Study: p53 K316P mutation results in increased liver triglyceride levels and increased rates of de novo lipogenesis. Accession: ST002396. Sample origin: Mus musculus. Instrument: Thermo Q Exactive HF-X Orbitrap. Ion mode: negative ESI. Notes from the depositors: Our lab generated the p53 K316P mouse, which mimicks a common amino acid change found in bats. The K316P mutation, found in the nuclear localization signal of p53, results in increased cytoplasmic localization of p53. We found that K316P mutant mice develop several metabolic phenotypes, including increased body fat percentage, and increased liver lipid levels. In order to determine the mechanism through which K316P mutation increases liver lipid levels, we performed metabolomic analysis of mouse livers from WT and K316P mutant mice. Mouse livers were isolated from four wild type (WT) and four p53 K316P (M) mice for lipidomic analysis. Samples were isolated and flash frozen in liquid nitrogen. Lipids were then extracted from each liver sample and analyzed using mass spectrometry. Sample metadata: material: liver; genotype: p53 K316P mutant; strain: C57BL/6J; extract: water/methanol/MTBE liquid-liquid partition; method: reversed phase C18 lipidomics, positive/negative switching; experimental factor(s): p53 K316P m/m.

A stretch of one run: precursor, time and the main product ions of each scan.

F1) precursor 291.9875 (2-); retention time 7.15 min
[
  228.0251 98
  291.9874 100
]

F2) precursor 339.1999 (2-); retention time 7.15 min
[
  51.5356 2
  53.2234 2
  60.7221 4
  66.4954 2
  78.8376 2
  91.2631 2
  152.7497 2
  183.0102 10
  216.6709 9
  248.9948 2
  278.9867 5
  290.9857 3
  298.9896 2
  303.5396 2
  318.9785 5
  339.2000 100
]

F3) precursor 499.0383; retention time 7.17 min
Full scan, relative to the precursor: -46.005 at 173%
[
  60.9837 24
  213.0148 17
  371.0458 15
  453.0356 100
]

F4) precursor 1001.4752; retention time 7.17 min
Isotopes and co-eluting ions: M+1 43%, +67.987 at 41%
[
  72.1978 100
  124.6528 83
  146.3704 80
  148.2655 77
  178.3110 84
  180.6364 82
  192.5906 85
  241.5864 89
  481.6270 94
]

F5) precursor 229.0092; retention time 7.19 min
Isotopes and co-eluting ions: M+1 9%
[
  229.0091 100
]

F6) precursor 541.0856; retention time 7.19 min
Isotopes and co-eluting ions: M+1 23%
[
  169.8566 6
  195.0235 6
  213.0140 73
  218.8463 19
  456.3716 5
  497.0945 100
]

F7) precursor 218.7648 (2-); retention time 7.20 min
[
  55.9769 27
  60.9814 44
  60.9846 29
  65.0655 26
  74.4527 24
  77.2468 28
  92.4584 27
  104.3531 26
  111.2250 25
  115.3557 26
  132.9899 40
  154.9916 40
  170.9868 64
  178.9916 96
  190.9891 39
  198.8533 26
  198.9817 100
  198.9988 89
]

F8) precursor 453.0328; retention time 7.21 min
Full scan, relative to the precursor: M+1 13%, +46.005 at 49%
[
  98.0748 5
  143.0101 26
  213.0134 47
  217.1483 12
  217.1735 10
  302.2431 5
  453.0343 100
]

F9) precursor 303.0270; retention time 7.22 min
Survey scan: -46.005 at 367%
[
  108.8723 11
  118.9015 12
  216.9898 39
  217.1563 48
  254.9857 20
  257.0209 100
  262.9918 24
  282.9815 43
]

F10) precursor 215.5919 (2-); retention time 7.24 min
[
  56.3095 14
  60.5191 15
  60.9845 31
  77.2501 14
  85.0001 13
  106.0039 14
  110.4683 15
  116.9947 16
  118.3908 15
  125.8724 59
  128.9943 27
  140.6707 15
  157.8624 30
  166.9920 62
  194.9868 100
  195.0056 31
  237.6611 17
]

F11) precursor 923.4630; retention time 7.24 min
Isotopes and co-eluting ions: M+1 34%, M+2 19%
[
  80.9933 45
  83.0495 45
  96.0544 45
  270.1099 42
  302.2333 100
  327.2340 67
  591.1616 45
]

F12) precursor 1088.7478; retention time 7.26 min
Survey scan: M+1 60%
[
  101.0708 43
  143.1182 52
  155.0816 47
  197.1283 100
  256.2021 52
  288.2374 30
  299.2085 33
  302.2376 68
  893.6193 53
  1088.7634 39
]

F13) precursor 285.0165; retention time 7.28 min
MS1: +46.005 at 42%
[
  178.9924 9
  191.8506 6
  205.2384 6
  216.9887 19
  224.9959 6
  244.9839 24
  256.9928 10
  257.0214 100
  264.9883 43
]

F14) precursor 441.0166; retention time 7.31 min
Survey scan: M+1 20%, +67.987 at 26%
[
  67.0838 3
  96.9588 9
  302.2321 4
  441.0167 100
]

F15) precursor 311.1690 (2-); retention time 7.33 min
[
  60.7005 1
  67.2310 1
  98.9546 1
  120.7552 1
  134.6017 1
  146.5255 1
  174.9552 1
  183.0115 7
  184.0190 1
  217.0242 2
  240.9895 1
  243.5513 1
  250.9933 1
  270.9994 1
  279.4235 1
  290.9850 6
  302.2283 1
  311.1688 100
]

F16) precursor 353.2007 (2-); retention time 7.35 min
[
  60.7342 5
  72.4807 3
  79.9559 3
  93.1738 3
  95.2554 3
  96.9589 38
  109.2161 3
  120.8843 3
  188.4442 3
  216.4897 13
  266.9860 5
  302.1922 3
  312.9901 4
  332.9844 3
  353.2000 100
]

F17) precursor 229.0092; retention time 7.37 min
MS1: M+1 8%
[
  215.0950 1
  229.0091 100
]

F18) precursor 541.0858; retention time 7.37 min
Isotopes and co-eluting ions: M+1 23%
[
  195.0235 10
  213.0143 79
  237.0163 6
  497.0961 100
]

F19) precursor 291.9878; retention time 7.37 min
[
  215.3135 8
  228.0250 99
  291.9874 100
]

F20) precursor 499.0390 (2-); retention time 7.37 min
[
  51.5967 9
  60.9837 21
  89.3798 12
  131.2742 12
  145.0938 9
  200.5313 10
  213.0133 23
  227.4561 13
  453.0330 100
]

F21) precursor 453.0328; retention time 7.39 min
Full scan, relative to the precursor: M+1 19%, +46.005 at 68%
[
  72.9242 6
  143.0106 26
  149.9391 5
  213.0141 55
  453.0343 100
]

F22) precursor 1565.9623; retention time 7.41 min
[
  115.9926 92
  193.3808 87
  209.8590 82
  247.2995 89
  312.2108 100
]

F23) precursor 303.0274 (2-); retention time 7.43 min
[
  60.9856 17
  62.9180 9
  71.4972 9
  73.9508 8
  79.6226 8
  79.9561 9
  84.1592 7
  102.6084 9
  113.5511 9
  216.9894 29
  234.7770 9
  257.0218 100
  262.9940 11
  276.2309 10
  282.9828 31
]

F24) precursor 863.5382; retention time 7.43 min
[
  60.9809 68
  105.1341 33
  123.9294 34
  213.0141 100
  221.7656 37
  302.2345 66
  467.0751 36
  516.4539 39
  591.1465 36
]

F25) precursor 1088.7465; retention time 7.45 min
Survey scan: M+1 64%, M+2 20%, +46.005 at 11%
[
  143.1181 70
  144.1014 33
  155.0818 96
  182.2292 27
  186.1235 61
  197.1286 100
  247.7844 27
  302.1936 49
  893.6312 37
  1088.7363 49
]

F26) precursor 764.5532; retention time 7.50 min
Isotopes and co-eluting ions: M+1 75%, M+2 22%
[
  60.9826 39
  82.1050 20
  302.1918 37
  504.9364 21
  628.0888 19
  682.5629 21
  764.5574 100
]

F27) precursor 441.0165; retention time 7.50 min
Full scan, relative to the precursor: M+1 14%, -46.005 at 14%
[
  96.9591 6
  165.1904 4
  188.8606 3
  216.2712 4
  282.0408 4
  400.9915 3
  441.0172 100
]

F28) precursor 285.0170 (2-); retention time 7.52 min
[
  60.6809 8
  216.9897 12
  217.4280 18
  244.9846 22
  256.9926 4
  257.0215 100
  264.9886 25
]

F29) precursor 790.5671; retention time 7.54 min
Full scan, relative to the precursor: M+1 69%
[
  60.9809 100
  121.8414 49
  182.0777 48
  263.7641 45
  790.5685 67
]

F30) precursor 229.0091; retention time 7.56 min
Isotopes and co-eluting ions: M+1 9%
[
  229.0091 100
]

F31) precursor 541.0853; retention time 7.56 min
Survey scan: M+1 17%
[
  60.9849 8
  100.0659 5
  159.8140 5
  195.0228 8
  213.0140 73
  247.1289 5
  302.2383 11
  497.0962 100
  497.1754 6
  497.9685 5
]

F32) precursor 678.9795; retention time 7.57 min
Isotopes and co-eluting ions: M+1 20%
[
  74.0871 11
  86.9476 9
  166.9919 100
  314.9876 21
  494.1772 12
  509.6826 11
]

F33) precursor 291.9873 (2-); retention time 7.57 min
[
  228.0250 96
  291.9873 100
]

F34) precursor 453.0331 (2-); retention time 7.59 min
[
  60.9822 6
  60.9852 7
  92.9949 8
  103.5138 4
  143.0103 27
  153.7827 4
  213.0139 48
  284.0014 5
  348.1987 4
  374.3574 4
  412.9850 5
  453.0345 100
]

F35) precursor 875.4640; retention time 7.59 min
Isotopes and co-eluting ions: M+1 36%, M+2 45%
[
  121.8838 39
  195.9648 39
  258.0582 42
  268.9035 50
  279.2336 100
  282.7281 40
  623.0632 44
]

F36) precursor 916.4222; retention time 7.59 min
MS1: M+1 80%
[
  78.9276 48
  78.9577 78
  155.1848 45
  302.2378 100
  395.2092 56
  763.2403 66
]

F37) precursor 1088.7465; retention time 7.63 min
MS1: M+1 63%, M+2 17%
[
  101.0708 36
  143.1183 63
  155.0822 68
  186.1238 30
  197.1289 100
  218.8385 64
  225.1646 25
  256.2035 45
  508.3491 39
  576.0850 24
  593.2223 26
  1088.7351 51
]

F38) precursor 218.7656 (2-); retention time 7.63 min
[
  60.4036 18
  60.9840 38
  80.3644 20
  126.2199 18
  130.1319 19
  132.9902 41
  154.9919 41
  170.9871 61
  178.9923 78
  190.9904 22
  198.9810 100
  198.9994 79
]

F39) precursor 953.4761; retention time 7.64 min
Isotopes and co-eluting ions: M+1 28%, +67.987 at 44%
[
  88.9942 43
  224.2712 43
  279.2324 100
  561.9512 46
  703.6668 61
  795.5405 55
]

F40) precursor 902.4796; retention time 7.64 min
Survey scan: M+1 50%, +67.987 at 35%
[
  96.0012 22
  129.1710 29
  134.9412 26
  195.9002 27
  217.1608 100
  279.2320 77
  283.2429 30
  366.3458 33
  525.7194 27
  846.8722 32
  888.6118 31
]

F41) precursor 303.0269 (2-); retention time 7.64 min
[
  51.4868 11
  57.2574 11
  60.6947 18
  67.7108 11
  79.9560 13
  207.4447 11
  216.9893 26
  217.1420 46
  250.5939 12
  254.9861 14
  257.0211 100
  262.9930 29
  282.9757 56
]

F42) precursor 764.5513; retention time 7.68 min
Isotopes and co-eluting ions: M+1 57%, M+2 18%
[
  190.9998 16
  217.9599 36
  247.1793 17
  386.2679 19
  764.5500 100
]

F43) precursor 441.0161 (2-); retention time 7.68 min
[
  51.1662 3
  60.8062 5
  96.9590 7
  111.7874 4
  121.3669 3
  190.7931 3
  200.1873 4
  206.3544 5
  215.6672 23
  272.6291 3
  302.1970 5
  420.9899 4
  441.0162 100
]

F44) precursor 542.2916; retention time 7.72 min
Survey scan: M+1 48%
[
  50.0432 5
  60.8979 9
  121.9115 7
  213.0136 11
  214.0166 10
  215.0860 45
  321.2638 8
  332.8747 6
  484.6755 7
  498.0962 30
  542.2912 100
]

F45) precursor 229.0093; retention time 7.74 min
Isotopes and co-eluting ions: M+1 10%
[
  229.0091 100
]

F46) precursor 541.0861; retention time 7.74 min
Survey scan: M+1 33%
[
  60.9612 13
  64.0721 6
  195.0221 12
  213.0141 92
  214.8632 48
  214.8892 14
  257.0011 7
  497.0962 100
]

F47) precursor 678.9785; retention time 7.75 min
[
  53.0238 10
  60.9845 23
  109.0125 10
  166.9920 100
  518.8875 12
]

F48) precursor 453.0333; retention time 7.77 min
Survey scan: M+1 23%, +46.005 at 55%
[
  60.9822 7
  60.9853 9
  63.0218 4
  143.0104 24
  165.9948 5
  213.0142 50
  239.0110 6
  267.3285 5
  302.1879 10
  392.9804 6
  453.0347 100
]

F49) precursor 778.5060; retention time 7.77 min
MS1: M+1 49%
[
  60.6884 29
  109.7104 26
  202.6202 28
  217.3242 100
  255.2333 40
  389.7980 32
  508.0477 27
]

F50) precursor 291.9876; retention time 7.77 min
[
  228.0249 97
  291.9873 100
]

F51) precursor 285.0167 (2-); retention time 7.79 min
[
  54.4068 6
  56.2723 6
  60.9831 12
  61.4436 6
  102.2355 6
  107.0666 6
  109.4908 7
  120.1592 7
  144.4970 6
  150.9260 8
  156.0693 6
  168.4306 7
  178.9917 13
  199.1889 7
  216.9904 16
  244.9835 30
  257.0219 100
  264.9875 34
]
